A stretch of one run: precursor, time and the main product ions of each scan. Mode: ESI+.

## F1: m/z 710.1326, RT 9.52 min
# INTENSE [50-100%]
691.266; 692.205
# MODERATE [10-50%]
664.257; 665.292; 666.254; 674.077; 693.048
# FAINT [0-10%]
538.451; 546.195; 582.993; 594.898; 619.507; 621.143; 630.359; 639.071; 647.388; 648.285; 650.349; 656.105; 673.103; 674.788; 678.168

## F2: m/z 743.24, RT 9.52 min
# INTENSE [50-100%]
725.152
# MODERATE [10-50%]
698.271; 699.206; 706.688; 724.263; 726.111
# FAINT [0-10%]
567.384; 588.302; 621.414; 655.248; 657.534; 662.954; 681.055; 684.241; 690.195; 697.340; 707.331; 708.224; 711.061; 713.248; 715.521; 734.214

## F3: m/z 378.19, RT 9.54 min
# INTENSE [50-100%]
360.173
# MODERATE [10-50%]
359.196; 361.164
# FAINT [0-10%]
332.076; 333.257; 334.157; 342.124

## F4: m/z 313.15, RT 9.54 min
# INTENSE [50-100%]
296.162
# MODERATE [10-50%]
148.983; 166.026; 295.146
# FAINT [0-10%]
147.972

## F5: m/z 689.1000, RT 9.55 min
# INTENSE [50-100%]
670.175; 671.161
# MODERATE [10-50%]
644.158; 644.910; 645.416; 652.265; 653.192
# FAINT [0-10%]
572.229; 573.319; 575.301; 591.117; 599.103; 607.199; 627.154; 636.078; 639.753; 642.252; 650.230; 655.440; 657.799; 679.519; 680.150

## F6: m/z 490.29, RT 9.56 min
# INTENSE [50-100%]
472.141; 473.192
# MODERATE [10-50%]
446.165; 455.186
# FAINT [0-10%]
444.137; 454.184; 457.897; 471.253; 481.261

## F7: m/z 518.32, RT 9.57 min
# INTENSE [50-100%]
500.172
# MODERATE [10-50%]
473.106; 474.141; 482.118; 482.927; 501.136
# FAINT [0-10%]
401.175; 455.020; 456.228; 465.107; 472.119; 475.221; 486.096; 499.473; 509.096; 509.611

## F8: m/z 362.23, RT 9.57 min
# INTENSE [50-100%]
344.153
# MODERATE [10-50%]
286.189; 316.179; 318.157; 326.205; 345.075
# FAINT [0-10%]
276.331; 298.165; 300.337; 302.150; 302.992; 317.168; 318.968; 334.158; 343.219

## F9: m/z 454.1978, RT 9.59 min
# INTENSE [50-100%]
392.148
# MODERATE [10-50%]
220.125; 334.211; 393.098; 410.184; 418.243; 436.187
# FAINT [0-10%]
176.122; 178.077; 221.148; 248.126; 262.212; 263.089; 276.162; 348.123; 400.247; 411.219; 419.093; 435.206; 437.191

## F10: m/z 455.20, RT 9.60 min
# INTENSE [50-100%]
392.224; 394.176
# MODERATE [10-50%]
220.133; 262.138; 263.115; 276.135; 334.213; 393.171; 410.171; 411.284; 412.219; 418.261; 436.285; 437.199; 438.200
# FAINT [0-10%]
176.135; 178.130; 221.187; 248.173; 348.114; 400.171; 419.208

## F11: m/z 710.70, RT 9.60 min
# INTENSE [50-100%]
692.137; 693.172
# MODERATE [10-50%]
648.131; 666.260; 667.386; 674.243; 675.042; 701.147
# FAINT [0-10%]
433.065; 612.387; 613.264; 622.367; 630.037; 656.203; 656.761; 664.094; 665.050; 678.622; 680.048; 688.533; 694.055; 701.852

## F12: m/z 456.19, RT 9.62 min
# INTENSE [50-100%]
393.155; 394.188; 438.169
# MODERATE [10-50%]
220.128; 263.066; 334.204; 395.201; 411.240; 412.206; 413.173; 419.204; 437.238; 439.074
# FAINT [0-10%]
221.170; 262.092; 276.098; 335.217; 350.175; 392.218; 410.170; 418.229; 420.146

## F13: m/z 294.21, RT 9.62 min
# INTENSE [50-100%]
258.159; 259.189; 276.141
# MODERATE [10-50%]
199.134; 213.125; 217.092; 231.161; 241.094; 248.137; 249.178; 277.076
# FAINT [0-10%]
135.101; 171.153; 179.023; 185.210; 203.171; 223.222; 234.130; 247.190; 250.290; 266.182

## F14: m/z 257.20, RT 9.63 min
# INTENSE [50-100%]
113.930; 239.050; 240.120
# MODERATE [10-50%]
198.016; 211.078; 214.150; 215.169; 225.080; 229.186
# FAINT [0-10%]
195.087; 196.999; 201.017; 212.109; 213.102; 221.187; 222.089; 238.218; 248.242

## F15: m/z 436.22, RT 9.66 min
# INTENSE [50-100%]
363.062; 418.203
# MODERATE [10-50%]
126.016; 169.970; 375.205; 392.223; 400.129; 417.142; 419.118
# FAINT [0-10%]
168.016; 374.289; 390.181; 391.154; 393.115; 401.135

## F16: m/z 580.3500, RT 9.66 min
# INTENSE [50-100%]
562.163; 563.167
# MODERATE [10-50%]
527.088; 536.211; 537.332; 544.369
# FAINT [0-10%]
463.347; 468.200; 507.311; 517.164; 518.171; 533.283; 534.086; 534.967; 543.595; 545.072; 548.070; 549.933; 561.216; 564.144; 570.897; 571.604

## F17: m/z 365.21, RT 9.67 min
# INTENSE [50-100%]
231.089; 281.161; 321.239; 347.150; 348.152
# MODERATE [10-50%]
146.963; 187.074; 282.152; 319.197; 320.178; 322.156; 329.117; 346.249
# FAINT [0-10%]
232.109; 301.368; 303.115; 305.146; 309.212; 318.224; 333.117; 335.208

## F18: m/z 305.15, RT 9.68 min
# INTENSE [50-100%]
205.069; 287.034
# MODERATE [10-50%]
259.113; 275.035; 286.101
# FAINT [0-10%]
245.054; 260.106; 261.078; 269.100; 277.180; 288.088

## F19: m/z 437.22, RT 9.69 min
# INTENSE [50-100%]
363.115; 418.283; 419.138
# MODERATE [10-50%]
125.977; 170.033; 311.133; 364.084; 375.196; 376.217; 392.303; 393.165; 400.270; 420.159
# FAINT [0-10%]
171.100; 374.194; 377.127; 391.229; 394.268; 401.197; 402.172; 405.090; 408.246

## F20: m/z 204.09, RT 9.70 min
# INTENSE [50-100%]
125.897; 185.998
# MODERATE [10-50%]
167.988; 176.101
# FAINT [0-10%]
134.922; 138.055; 144.018; 161.968; 187.075

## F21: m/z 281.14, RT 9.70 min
# INTENSE [50-100%]
263.046
# MODERATE [10-50%]
235.076; 249.111; 262.165; 264.113; 281.137
# FAINT [0-10%]
147.119; 217.047; 219.113; 221.982; 223.138; 234.027; 236.129; 237.074; 245.069; 253.084; 260.108

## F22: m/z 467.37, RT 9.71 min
# INTENSE [50-100%]
449.182
# MODERATE [10-50%]
423.154; 431.050; 450.121
# FAINT [0-10%]
403.093; 405.106; 408.203; 421.283; 422.207; 424.030; 435.104; 440.347; 448.511; 458.045

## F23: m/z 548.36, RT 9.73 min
# INTENSE [50-100%]
503.206; 530.112
# MODERATE [10-50%]
531.136
# FAINT [0-10%]
176.995; 309.119; 415.209; 459.255; 485.153; 502.253; 504.172; 512.262; 513.219; 526.374; 538.927

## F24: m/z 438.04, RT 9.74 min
# INTENSE [50-100%]
311.046; 419.126; 420.140
# MODERATE [10-50%]
238.097; 266.145; 310.183; 376.158; 392.124; 402.114; 421.084
# FAINT [0-10%]
251.007; 293.063; 364.121; 373.161; 375.086; 378.331; 391.265; 393.168; 394.242; 401.139

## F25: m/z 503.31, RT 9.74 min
# INTENSE [50-100%]
485.086
# MODERATE [10-50%]
176.991; 220.907; 265.146; 309.082; 371.176; 415.139; 459.132; 467.085; 486.207
# FAINT [0-10%]
283.206; 327.235; 353.175; 397.083; 442.344; 457.233; 458.030; 460.089; 468.044; 471.068; 472.235; 494.026

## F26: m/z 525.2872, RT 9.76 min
# INTENSE [50-100%]
507.116
# MODERATE [10-50%]
481.232; 489.092; 506.244; 508.233; 515.951
# FAINT [0-10%]
460.873; 463.401; 479.210; 480.335

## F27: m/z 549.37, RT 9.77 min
# INTENSE [50-100%]
503.258
# MODERATE [10-50%]
504.211; 531.181
# FAINT [0-10%]
415.113; 532.280

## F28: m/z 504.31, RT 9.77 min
# INTENSE [50-100%]
486.169
# MODERATE [10-50%]
177.050; 416.456; 460.191; 468.111; 469.052; 487.107
# FAINT [0-10%]
177.946; 265.057; 309.127; 310.090; 398.136; 415.080; 440.247; 441.077; 442.167; 443.170; 458.031; 459.220; 472.181; 485.426; 494.667

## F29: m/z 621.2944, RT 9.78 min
# INTENSE [50-100%]
603.211
# MODERATE [10-50%]
426.148; 500.172; 604.311
# FAINT [0-10%]
245.176; 259.301; 303.304; 304.231; 305.213; 318.148; 488.188; 559.428; 560.296; 577.264; 585.267; 602.373

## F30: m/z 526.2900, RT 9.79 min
# INTENSE [50-100%]
508.149
# MODERATE [10-50%]
482.221; 490.107; 509.104
# FAINT [0-10%]
437.279; 462.151; 464.272; 466.179; 480.338; 481.298; 491.110; 494.214; 507.190; 516.547; 517.270

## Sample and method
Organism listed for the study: Coral reef sea water
Instrument: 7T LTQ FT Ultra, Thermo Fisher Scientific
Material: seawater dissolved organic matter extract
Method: reverse phase LC, positive ESI, FT-ICR
Treatment: off reef seawater
Setting: near-shore hard bottom reef
Dataset: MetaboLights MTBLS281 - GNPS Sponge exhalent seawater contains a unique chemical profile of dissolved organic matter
